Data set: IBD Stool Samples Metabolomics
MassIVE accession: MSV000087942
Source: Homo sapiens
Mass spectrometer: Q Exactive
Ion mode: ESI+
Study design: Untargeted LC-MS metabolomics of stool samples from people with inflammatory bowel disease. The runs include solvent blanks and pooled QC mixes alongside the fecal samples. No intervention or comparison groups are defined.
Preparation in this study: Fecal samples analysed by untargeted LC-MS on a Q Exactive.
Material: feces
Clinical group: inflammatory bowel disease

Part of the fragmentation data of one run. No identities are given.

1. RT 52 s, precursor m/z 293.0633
# mz	Rel. Int.
62.947	4
70.065	4
80.948	5
81.034	9
84.081	7
86.097	6
90.977	13
114.055	4
116.847	4
124.886	4
164.921	4
188.071	8
203.071	6
293.063	100

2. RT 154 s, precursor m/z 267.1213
# mz	Rel. Int.
54.904	3
84.081	4
95.086	8
105.081	5
133.101	5
165.055	5
167.106	6
179.107	7
197.118	6
214.166	5
215.143	5
233.154	7
251.128	5
267.121	100

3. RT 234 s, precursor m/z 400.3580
# mz	Rel. Int.
400.303	1
400.358	100
400.413	1

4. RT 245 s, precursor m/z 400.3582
# mz	Rel. Int.
71.086	12
75.951	6
87.044	8
111.044	14
124.149	7
128.954	19
129.055	11
147.065	14
162.831	7
201.113	9
302.845	6
310.847	7
354.844	7
400.358	100

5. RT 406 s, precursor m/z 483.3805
# mz	Rel. Int.
51.006	19
53.929	27
64.978	28
65.987	20
89.060	60
90.977	40
91.890	25
99.117	25
99.950	23
110.975	27
133.086	61
184.890	46
240.233	40
263.925	28
483.381	100
